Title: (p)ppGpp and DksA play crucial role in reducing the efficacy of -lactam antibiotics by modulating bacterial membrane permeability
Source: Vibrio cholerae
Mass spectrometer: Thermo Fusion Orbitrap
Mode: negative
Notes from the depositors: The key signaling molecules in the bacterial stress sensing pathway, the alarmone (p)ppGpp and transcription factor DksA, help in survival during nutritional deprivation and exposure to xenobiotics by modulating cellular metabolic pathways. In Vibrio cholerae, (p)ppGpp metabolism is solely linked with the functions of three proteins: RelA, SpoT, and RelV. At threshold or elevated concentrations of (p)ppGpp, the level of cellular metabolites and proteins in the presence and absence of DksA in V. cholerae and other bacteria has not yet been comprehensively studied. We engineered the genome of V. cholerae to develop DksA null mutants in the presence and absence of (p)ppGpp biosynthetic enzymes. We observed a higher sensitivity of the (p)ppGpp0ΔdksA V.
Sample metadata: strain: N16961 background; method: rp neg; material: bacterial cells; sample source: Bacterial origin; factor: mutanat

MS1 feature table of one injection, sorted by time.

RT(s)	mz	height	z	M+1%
508	324.0173	8.9e3	-	-
508	337.0131	8.8e3	-	-
508	281.0057	8.7e3	-	-
508	325.9883	8.4e3	-	-
510	446.9061	3.2e4	-	-
510	333.0183	2.1e4	-	-
510	255.0263	1.9e4	-	-
510	391.8969	1.9e4	-	-
510	463.8962	1.6e4	-	-
510	186.9988	1.6e4	-	-
510	272.9806	1.4e4	-	-
510	352.9881	1.2e4	-	-
510	354.0030	1.1e4	-	-
510	331.0224	8.4e3	-	-
510	447.9187	7.9e3	-	-
512	215.9218	2.5e4	-	-
512	274.9962	2.2e4	-	-
512	227.0113	1.8e4	-	-
512	233.0044	1.2e4	-	-
512	185.0819	9.7e3	-	-
512	185.9112	8.3e3	-	-
512	393.8940	8.2e3	-	-
512	347.0338	7.4e3	-	-
512	214.9942	7.3e3	-	-
513	319.0026	2.8e4	-	-
513	367.0037	2.2e4	-	-
513	307.0026	2.1e4	-	-
513	232.9148	1.6e4	-	-
513	595.8595	1.0e4	-	-
513	340.8997	9.9e3	-	-
513	408.8871	8.4e3	-	-
513	432.8656	6.8e3	-	-
515	306.9823	3.3e4	-	-
515	286.9762	2.9e4	-	-
515	236.9957	2.2e4	-	-
515	447.1301	2.2e4	-	-
515	253.0106	1.4e4	-	-
515	531.8837	1.4e4	-	-
515	327.9921	9.7e3	-	-
515	370.8868	7.7e3	-	-
515	324.0125	7.0e3	-	-
515	395.0350	7.0e3	-	-
517	383.0151	3.2e4	-	-
517	260.9967	2.9e4	-	-
517	395.9088	2.6e4	-	-
517	257.0019	2.3e4	-	-
517	327.9213	2.3e4	-	-
517	190.9937	2.2e4	-	-
517	368.8898	1.8e4	-	-
517	174.9988	1.7e4	-	-
517	325.0133	1.5e4	-	-
517	351.0450	1.4e4	-	-
517	527.8718	1.3e4	-	-
517	371.9936	1.1e4	-	-
517	342.0081	1.1e4	-	-
517	315.0275	1.0e4	-	-
517	345.0183	9.1e3	-	-
517	372.9017	8.7e3	-	-
517	299.0326	8.6e3	-	-
517	367.9068	8.1e3	-	-
517	198.9227	7.9e3	-	-
517	216.9895	6.7e3	-	-
519	514.8935	2.7e4	-	-
519	152.0352	2.6e4	-	-
519	537.9007	1.8e4	-	-
519	321.0184	1.6e4	-	-
519	195.0050	1.4e4	-	-
519	175.9594	1.3e4	-	-
519	309.0147	1.0e4	-	-
519	572.8523	9.0e3	-	-
519	656.8861	8.2e3	-	-
519	454.9975	7.3e3	-	-
519	372.9744	7.0e3	-	-
519	393.0193	7.0e3	-	-
519	269.0421	6.5e3	-	-
520	271.0012	2.5e4	-	-
520	543.2133	1.8e4	-	-
520	365.0245	1.7e4	-	-
520	300.9024	1.6e4	-	-
520	287.0326	1.4e4	-	-
520	249.0157	9.1e3	-	-
520	274.9763	7.1e3	-	-
520	379.0401	6.8e3	-	-
522	294.9987	2.7e4	-	-
522	252.9906	2.6e4	-	-
522	218.9887	2.0e4	-	-
522	263.0121	1.9e4	-	-
522	278.9913	1.8e4	-	-
522	311.9438	1.3e4	-	-
522	265.0108	1.3e4	-	-
522	301.0482	1.1e4	-	-
522	313.0120	1.1e4	-	-
522	402.9849	1.0e4	-	-
522	487.0038	8.9e3	-	-
522	237.0158	6.8e3	-	-
524	288.9918	3.3e4	-	-
524	369.0355	3.1e4	-	-
524	339.0089	3.1e4	-	-
524	415.0213	2.3e4	-	-
524	298.9965	1.4e4	-	-
524	219.0051	9.4e3	-	-
524	257.9191	9.2e3	-	-
524	403.9996	9.1e3	-	-
526	311.0134	3.1e4	-	-
526	202.9937	1.6e4	-	-
526	342.0026	1.2e4	-	-
528	327.9875	3.3e4	-	-
528	292.9870	2.9e4	-	-
528	269.0020	2.5e4	-	-
528	218.9886	2.1e4	-	-
528	342.9837	2.1e4	-	-
528	411.8814	9.4e3	-	-
528	212.9982	9.0e3	-	-
528	483.0287	7.9e3	-	-
528	357.0185	7.5e3	-	-
529	289.0080	3.2e4	-	-
529	380.9994	1.9e4	-	-
529	319.0388	1.7e4	-	-
529	397.0306	1.5e4	-	-
529	200.9980	1.4e4	-	-
529	235.0001	1.4e4	-	-
529	300.9685	1.4e4	-	-
529	436.8773	1.3e4	-	-
529	224.9793	1.1e4	-	-
531	354.9837	3.3e4	-	-
531	367.0198	2.6e4	-	-
531	327.0051	2.0e4	-	-
531	313.1197	1.7e4	-	-
531	285.0169	1.6e4	-	-
531	578.8691	1.2e4	-	-
531	501.0194	1.1e4	-	-
531	396.9945	1.1e4	-	-
531	650.8686	8.2e3	-	-
531	228.9636	8.1e3	-	-
531	469.2844	7.6e3	-	-
533	303.0074	3.3e4	-	-
533	324.9931	2.6e4	-	-
533	223.0969	2.4e4	-	-
533	401.0418	2.2e4	-	-
533	316.9869	1.7e4	-	-
533	459.8844	1.5e4	-	-
533	243.0062	1.5e4	-	-
533	429.0367	1.4e4	-	-
533	349.0293	1.4e4	-	-
533	355.0036	1.2e4	-	-
533	297.0169	1.2e4	-	-
533	289.0282	1.1e4	-	-
533	477.0378	9.2e3	-	-
535	317.0230	1.8e4	-	-
535	377.0244	9.6e3	-	-
535	498.9160	9.4e3	-	-
535	329.0231	9.4e3	-	-
536	322.9773	2.7e4	-	-
536	343.0194	2.6e4	-	-
536	174.0019	2.3e4	-	-
536	250.9950	2.3e4	-	-
536	94.9948	2.2e4	-	-
536	255.9220	2.1e4	-	-
536	463.0224	1.8e4	-	-
536	243.9563	1.6e4	-	-
536	229.0095	1.5e4	-	-
536	270.9812	1.5e4	-	-
536	277.0099	1.2e4	-	-
536	269.0219	1.2e4	-	-
538	274.9924	3.0e4	-	-
538	463.1612	2.6e4	-	-
538	220.9844	2.1e4	-	-
538	417.1557	2.0e4	-	-
538	318.9983	1.9e4	-	-
538	353.0244	1.7e4	-	-
538	301.0077	1.3e4	-	-
538	360.9745	8.8e3	-	-
540	469.9131	3.0e4	-	-
540	283.0014	2.8e4	-	-
540	254.9863	2.3e4	-	-
540	582.8810	1.9e4	-	-
540	330.9825	1.5e4	-	-
540	170.9442	1.4e4	-	-
540	418.9160	1.3e4	-	-
540	389.0253	1.3e4	-	-
540	94.9249	1.1e4	-	-
540	533.0255	1.0e4	-	-
540	298.8876	1.0e4	-	-
540	112.9990	9.7e3	-	-
542	374.9067	3.3e4	-	-
542	344.9962	3.0e4	-	-
542	315.0075	2.9e4	-	-
542	348.9932	2.3e4	-	-
542	255.0062	1.9e4	-	-
542	359.9928	1.4e4	-	-
542	271.0176	1.2e4	-	-
542	228.9029	1.2e4	-	-
542	113.9260	8.9e3	-	-
544	286.9923	2.8e4	-	-
544	371.0150	2.4e4	-	-
544	267.0063	2.2e4	-	-
544	236.9793	1.2e4	-	-
544	445.0316	1.2e4	-	-
544	162.9987	9.8e3	-	-
545	433.0117	3.4e4	-	-
545	272.9968	3.2e4	-	-
545	323.9095	3.0e4	-	-
545	312.9893	2.9e4	-	-
545	481.0119	2.1e4	-	-
545	299.0124	1.9e4	-	-
545	379.9312	1.5e4	-	-
545	352.9122	1.2e4	-	-
545	504.8647	1.1e4	-	-
547	404.9805	2.6e4	-	-
547	319.0186	2.6e4	-	-
547	162.9823	2.5e4	-	-
547	447.0273	2.4e4	-	-
547	398.9901	2.0e4	-	-
547	292.9827	1.8e4	-	-
547	366.9837	1.7e4	-	-
547	293.0026	1.6e4	-	-
547	385.0307	1.5e4	-	-
547	416.9806	1.4e4	-	-
547	148.9496	1.2e4	-	-
547	360.9923	1.2e4	-	-
547	417.0367	1.1e4	-	-
547	170.8708	9.6e3	-	-
549	436.9868	3.3e4	-	-
549	365.0041	3.2e4	-	-
549	258.9812	3.0e4	-	-
549	339.0048	3.0e4	-	-
549	520.9104	2.9e4	-	-
549	307.0185	2.5e4	-	-
549	463.0017	2.3e4	-	-
549	445.0111	2.1e4	-	-
549	347.0136	2.0e4	-	-
549	479.0336	1.9e4	-	-
549	510.8815	1.6e4	-	-
549	465.0542	1.5e4	-	-
549	396.8912	1.2e4	-	-
549	559.0409	1.2e4	-	-
549	249.9640	1.2e4	-	-
549	605.8884	1.2e4	-	-
549	527.0346	1.2e4	-	-
549	415.0575	1.2e4	-	-
549	406.0211	1.1e4	-	-
549	551.0160	1.1e4	-	-
549	583.0227	9.4e3	-	-
551	406.9956	3.0e4	-	-
551	433.0480	2.2e4	-	-
551	431.0323	2.1e4	-	-
551	372.9743	1.9e4	-	-
551	379.0197	1.8e4	-	-
551	313.0087	1.7e4	-	-
551	359.0129	1.6e4	-	-
551	463.0384	1.6e4	-	-
551	375.0257	1.6e4	-	-
551	513.3104	1.4e4	-	-
551	411.0259	1.3e4	-	-
551	383.0512	1.2e4	-	-
552	483.0448	2.4e4	-	-
552	399.0260	2.2e4	-	-
552	327.0077	1.4e4	-	-
552	216.9372	1.1e4	-	-
554	449.0229	3.2e4	-	-
554	296.9778	3.0e4	-	-
554	295.0019	1.9e4	-	-
554	403.0210	1.9e4	-	-
554	308.9164	1.8e4	-	-
554	321.0143	1.5e4	-	-
554	178.9937	1.5e4	-	-
554	146.9613	1.5e4	-	-
554	381.0355	1.2e4	-	-
556	397.0103	2.7e4	-	-
556	421.0111	2.5e4	-	-
556	299.9193	1.7e4	-	-
556	339.0247	1.5e4	-	-
556	467.0333	1.4e4	-	-
556	91.0142	1.3e4	-	-
556	280.9857	1.3e4	-	-
556	363.0245	1.3e4	-	-
558	290.9874	2.9e4	-	-
558	357.0153	2.9e4	-	-
558	471.0079	2.8e4	-	-
558	453.0176	2.3e4	-	-
558	480.9926	2.2e4	-	-
558	368.9986	1.6e4	-	-
558	543.0459	1.4e4	-	-
558	459.0273	1.4e4	-	-
558	101.9336	1.3e4	-	-
558	430.9284	1.2e4	-	-
558	293.1798	1.0e4	-	-
560	294.9536	3.3e4	-	-
560	533.0051	3.2e4	-	-
560	394.9946	3.1e4	-	-
560	547.0207	3.0e4	-	-
560	533.0416	2.9e4	-	-
560	387.0059	2.7e4	-	-
560	393.0162	2.5e4	-	-
560	588.8979	2.0e4	-	-
560	240.9288	2.0e4	-	-
560	345.0148	2.0e4	-	-
560	515.0510	1.9e4	-	-
560	329.2335	1.9e4	-	-
560	369.0155	1.6e4	-	-
560	427.0211	1.5e4	-	-
560	413.0418	1.5e4	-	-
560	511.0397	1.5e4	-	-
560	557.0252	1.4e4	-	-
560	304.9826	1.3e4	-	-
560	484.9884	1.3e4	-	-
560	443.0318	1.0e4	-	-
561	400.9855	2.9e4	-	-
561	429.0165	2.7e4	-	-
561	392.9805	2.7e4	-	-
561	442.8941	2.7e4	-	-
561	377.0039	2.5e4	-	-
561	497.0241	2.5e4	-	-
561	363.0055	2.5e4	-	-
561	394.8910	2.2e4	-	-
561	349.0090	2.0e4	-	-
561	486.9838	2.0e4	-	-
561	424.9860	2.0e4	-	-
561	409.0104	1.9e4	-	-
561	312.9919	1.9e4	-	-
561	448.9863	1.8e4	-	-
561	425.0226	1.8e4	-	-
561	509.0235	1.7e4	-	-
561	310.9932	1.7e4	-	-
561	286.9762	1.4e4	-	-
561	391.0199	1.3e4	-	-
561	383.0309	1.2e4	-	-
561	454.9778	1.1e4	-	-
561	423.0256	9.9e3	-	-
563	366.9994	2.8e4	-	-
563	384.9901	2.5e4	-	-
563	362.9879	2.2e4	-	-
563	381.0152	2.1e4	-	-
563	435.0272	1.6e4	-	-
563	298.9762	1.3e4	-	-
563	551.0160	1.1e4	-	-
565	332.9791	2.1e4	-	-
568	364.9848	2.5e4	-	-
568	330.9995	2.4e4	-	-
570	380.9962	3.1e4	-	-
570	427.0009	2.6e4	-	-
572	411.0068	3.0e4	-	-
572	488.9985	2.9e4	-	-
572	368.9792	2.7e4	-	-
572	561.0364	2.1e4	-	-
574	583.0021	3.3e4	-	-
574	439.0185	2.6e4	-	-
574	461.0041	2.5e4	-	-
574	401.0214	2.3e4	-	-
574	443.0133	2.1e4	-	-
574	529.0300	2.1e4	-	-
574	406.9762	1.8e4	-	-
574	457.0290	1.5e4	-	-
574	549.0362	1.2e4	-	-
576	419.0123	3.4e4	-	-
576	615.0449	3.1e4	-	-
576	518.9898	2.9e4	-	-
576	579.0271	2.8e4	-	-
576	431.0121	2.8e4	-	-
576	479.0136	2.7e4	-	-
576	503.0145	2.7e4	-	-
576	456.9916	2.5e4	-	-
576	444.9916	2.4e4	-	-
576	459.0073	2.4e4	-	-
576	478.9942	2.3e4	-	-
576	475.0195	2.3e4	-	-
576	693.0365	2.2e4	-	-
576	438.9827	2.1e4	-	-
576	485.0240	2.0e4	-	-
576	413.0214	1.7e4	-	-
576	493.0292	1.7e4	-	-
576	489.0353	1.6e4	-	-
576	498.9837	1.6e4	-	-
576	525.0356	1.6e4	-	-
576	536.9807	1.4e4	-	-
577	493.0102	3.1e4	-	-
577	632.9990	2.8e4	-	-
577	521.0050	2.8e4	-	-
577	348.9902	2.7e4	-	-
577	511.0198	2.7e4	-	-
577	553.0111	2.6e4	-	-
577	425.0045	2.5e4	-	-
577	527.0140	2.2e4	-	-
577	545.0416	2.1e4	-	-
577	395.0135	2.1e4	-	-
577	320.9779	2.0e4	-	-
577	407.0139	2.0e4	-	-
577	491.0136	2.0e4	-	-
577	378.9829	1.7e4	-	-
577	433.0280	1.7e4	-	-
577	336.9731	1.7e4	-	-
577	547.0573	1.7e4	-	-
577	180.8996	1.4e4	-	-
579	449.0030	3.0e4	-	-
579	565.0478	3.0e4	-	-
579	439.0011	2.6e4	-	-
579	326.9035	2.6e4	-	-
579	481.0290	2.6e4	-	-
579	629.0239	2.5e4	-	-
579	451.0185	2.5e4	-	-
